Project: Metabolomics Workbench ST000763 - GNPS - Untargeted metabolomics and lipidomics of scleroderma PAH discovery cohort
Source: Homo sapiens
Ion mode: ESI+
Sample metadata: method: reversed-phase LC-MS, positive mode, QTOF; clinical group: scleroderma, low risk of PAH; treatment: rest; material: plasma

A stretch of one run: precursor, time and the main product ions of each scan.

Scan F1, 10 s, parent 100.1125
strong (>30%): 55.055 83.084 100.109
weak (<5%): 53.040

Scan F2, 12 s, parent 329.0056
strong (>30%): 98.985 174.991 252.997 329.006
medium (5-30%): 176.989 251.001
weak (<5%): 100.112 162.926

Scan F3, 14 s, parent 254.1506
strong (>30%): 100.109 127.080 153.095 209.125 212.097 212.132 237.098 237.128 237.159
medium (5-30%): 84.076 85.038 102.090 125.030 125.067 128.044 154.092 155.079 167.080 167.118 168.070 169.087 170.048 170.093 195.098 195.108 213.047 213.075 226.143

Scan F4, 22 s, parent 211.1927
strong (>30%): 88.109
medium (5-30%): 88.072 127.055 169.095
weak (<5%): 112.890 193.114

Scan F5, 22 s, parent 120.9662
strong (>30%): 61.065 120.963
medium (5-30%): 61.041 79.989 103.109
weak (<5%): 79.073

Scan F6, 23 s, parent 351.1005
strong (>30%): 268.997 351.098
medium (5-30%): 104.992 186.995
weak (<5%): 252.918 288.918

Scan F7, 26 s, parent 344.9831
strong (>30%): 262.979 328.080
medium (5-30%): 88.078 89.117 98.986 104.994 174.992 180.981 181.013 216.025 241.076 250.999 285.058 328.011

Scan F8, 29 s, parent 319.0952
strong (>30%): 319.094
medium (5-30%): 214.953 277.133
weak (<5%): 98.974 101.112 102.127 148.892 154.930 154.941 160.897 171.934 172.937 196.918 196.939 200.049 214.886 236.072 236.111 236.927 256.961 256.994 258.946 258.960 258.973 260.908 260.965 274.921 277.957

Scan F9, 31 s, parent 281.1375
strong (>30%): 84.082 98.977 100.976 127.087 135.079 138.028 159.033 160.997 161.033 197.103 236.939 239.147
medium (5-30%): 85.043 107.085 126.108 150.026 152.918 154.099 158.997 194.925 198.131 202.048 203.055 221.058 236.862 239.196 263.203 265.010

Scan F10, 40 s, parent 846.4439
strong (>30%): 415.211 432.237
medium (5-30%): 119.086 281.138 846.439

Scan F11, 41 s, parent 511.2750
strong (>30%): 97.076 511.270
medium (5-30%): 415.219 453.158

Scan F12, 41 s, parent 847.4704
strong (>30%): 415.211 416.215 432.239 433.242
medium (5-30%): 119.085 281.136
weak (<5%): 135.079

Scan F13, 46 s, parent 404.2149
strong (>30%): 331.131 387.194
medium (5-30%): 175.015 404.220
weak (<5%): 275.069

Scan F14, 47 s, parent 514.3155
strong (>30%): 100.113 415.212 514.315
medium (5-30%): 83.087 119.086 135.081 281.137

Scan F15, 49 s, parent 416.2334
strong (>30%): 119.086 120.089
medium (5-30%): 135.080 136.084 282.142

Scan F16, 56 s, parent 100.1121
strong (>30%): 55.058 83.088 100.115
weak (<5%): 53.042

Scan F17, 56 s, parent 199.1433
strong (>30%): 98.974 157.095 157.972 158.012 199.144
medium (5-30%): 69.052 74.100 97.994 99.012 115.056 129.098 138.965 139.999 157.072 157.982 180.977
weak (<5%): 113.072

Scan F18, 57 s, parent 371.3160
strong (>30%): 59.065 185.131
medium (5-30%): 100.110 111.051 142.084 145.102 157.092 170.110 203.142 221.147 315.136

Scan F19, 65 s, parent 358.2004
strong (>30%): 256.964 341.095
medium (5-30%): 229.044 358.206
weak (<5%): 149.023 313.147

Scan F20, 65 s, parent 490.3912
strong (>30%): 100.112 490.391
medium (5-30%): 104.110 256.963 310.157 387.190 431.206 473.254
weak (<5%): 74.100 391.287 407.216

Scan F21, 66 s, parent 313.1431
strong (>30%): 91.055 149.023 205.087
medium (5-30%): 121.028 127.049 226.144
weak (<5%): 148.899 154.089

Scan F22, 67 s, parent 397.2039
strong (>30%): 119.085 263.126 397.200
medium (5-30%): 100.113 129.056 256.964

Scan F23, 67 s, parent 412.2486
strong (>30%): 100.113 412.248
medium (5-30%): 83.087
weak (<5%): 88.112

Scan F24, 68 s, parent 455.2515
strong (>30%): 59.063
medium (5-30%): 290.924 372.177 376.874 394.879 394.983 395.006
weak (<5%): 100.114

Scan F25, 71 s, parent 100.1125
strong (>30%): 55.057 83.087 100.114

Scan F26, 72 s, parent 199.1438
strong (>30%): 98.976 157.975 158.010 199.142
medium (5-30%): 54.990 74.097 97.037 98.059 99.014 113.982 115.052 116.948 126.965 140.070 157.096 180.984
weak (<5%): 57.941 72.050 84.084 97.068 139.007 181.025

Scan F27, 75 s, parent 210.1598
strong (>30%): 126.067 193.147 210.157
medium (5-30%): 59.055 59.064 109.040 151.082 151.096 168.109 168.980 192.106

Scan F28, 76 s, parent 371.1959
strong (>30%): 371.198
medium (5-30%): 59.065 100.116 129.053 159.020 215.076 259.188 284.153
weak (<5%): 57.072 101.059 111.051 147.117 241.190 266.882 326.178

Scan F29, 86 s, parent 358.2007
strong (>30%): 256.965 341.094
medium (5-30%): 313.143 358.203
weak (<5%): 317.178

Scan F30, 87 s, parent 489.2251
strong (>30%): 489.224
medium (5-30%): 59.062 341.136 406.217 428.954 428.990 429.052 429.144 444.894
weak (<5%): 99.099 105.067 119.086 236.908 236.970 256.967 260.900 280.957 324.884 341.075 366.934 369.112 383.136 383.180 428.901 429.122 429.919 472.349

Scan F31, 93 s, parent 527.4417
strong (>30%): 527.436
medium (5-30%): 59.063 133.085 342.187 394.220 428.194
weak (<5%): 89.060 323.156 510.398

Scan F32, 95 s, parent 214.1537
strong (>30%): 113.034 127.086 155.081 197.129 214.153
medium (5-30%): 85.041 113.948 172.103 172.144 172.984 197.163
weak (<5%): 59.062 84.081 131.075 169.095

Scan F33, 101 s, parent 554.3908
strong (>30%): 496.338
medium (5-30%): 100.113 184.076 355.068 371.095 455.226 537.412
weak (<5%): 478.315 494.242 501.383

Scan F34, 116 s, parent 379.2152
strong (>30%): 214.954 319.193
medium (5-30%): 196.945 256.967 257.000 258.953 258.967 279.093 280.098 319.003
weak (<5%): 154.935 236.142 296.172 318.908

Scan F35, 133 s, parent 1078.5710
strong (>30%): 531.273 548.301 1018.586 1034.624 1078.580
medium (5-30%): 119.088 307.120 411.185 531.236 548.268 822.391 1009.607 1018.548 1018.632 1047.522
weak (<5%): 649.391

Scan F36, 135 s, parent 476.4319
strong (>30%): 295.190 296.197 356.219 476.432
medium (5-30%): 100.112 310.152 355.210 356.248 393.222 416.272
weak (<5%): 364.164 416.245 420.235 459.168

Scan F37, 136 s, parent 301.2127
strong (>30%): 180.977 301.214
medium (5-30%): 74.099 100.111 132.934 155.084 188.999 196.934 200.066 214.158 240.991 241.035
weak (<5%): 88.113 198.990 214.104

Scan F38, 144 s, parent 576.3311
strong (>30%): 531.274 576.331
medium (5-30%): 119.085 263.132 279.123 397.207 411.178
weak (<5%): 133.065 307.111 546.361 559.383

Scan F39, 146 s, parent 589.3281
strong (>30%): 589.324
medium (5-30%): 59.062 485.246 485.264
weak (<5%): 100.108 101.115 119.085 307.268 321.199 409.159 423.188 441.215 443.191 446.207 485.130 485.212 487.257 488.291 504.204 527.123 529.120 529.200 529.219 529.253 529.285 545.259 545.282 545.321

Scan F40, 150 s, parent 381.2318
strong (>30%): 321.209
medium (5-30%): 154.937 172.941 214.989 258.978 260.960 276.968 282.190 322.213
weak (<5%): 100.112 127.091 280.128 282.150

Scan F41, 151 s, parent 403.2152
strong (>30%): 403.215
medium (5-30%): 100.116 194.924 236.933 254.943 256.993 280.922 298.942 298.987 342.949
weak (<5%): 59.061 84.085 88.116 128.955 129.012 139.005 185.083 236.857 238.911 238.917 280.961 299.023 317.934 340.901 342.915 342.973 344.946 386.337

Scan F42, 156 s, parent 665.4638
strong (>30%): 561.223 665.460
medium (5-30%): 100.116 605.253
weak (<5%): 184.077 185.068 497.699 561.250 585.718 603.879 605.175 629.205

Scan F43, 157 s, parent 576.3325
strong (>30%): 531.276 576.332
medium (5-30%): 119.084 133.066 235.151 263.130 307.121 397.200 411.182

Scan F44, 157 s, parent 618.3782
strong (>30%): 88.114 531.274
medium (5-30%): 88.075 119.084 263.124 411.188
weak (<5%): 307.117 397.203

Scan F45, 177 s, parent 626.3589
strong (>30%): 626.356
medium (5-30%): 88.113
weak (<5%): 88.076 100.111 539.262

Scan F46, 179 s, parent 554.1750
strong (>30%): 355.067 371.100
medium (5-30%): 207.031 223.062 266.998 281.050 297.082 519.137 537.148 554.175
weak (<5%): 341.018

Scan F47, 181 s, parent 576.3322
strong (>30%): 531.271 576.332
medium (5-30%): 119.084 133.064 263.127 397.197 411.183

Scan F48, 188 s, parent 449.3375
strong (>30%): 59.063 389.255 449.337
weak (<5%): 84.084 100.112 307.243 348.188 350.181 366.210 367.282 386.989

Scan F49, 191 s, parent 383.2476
strong (>30%): 323.226
medium (5-30%): 383.251

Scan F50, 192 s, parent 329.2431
strong (>30%): 98.985 329.241
medium (5-30%): 100.109 174.991 176.984 250.993 251.002 252.999
weak (<5%): 59.062 80.977 88.076 88.116 162.931 181.051 225.098 268.268 269.139 269.167 288.003

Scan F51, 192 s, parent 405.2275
strong (>30%): 405.227
medium (5-30%): 74.100 238.906 323.221
weak (<5%): 84.083 100.111 222.882
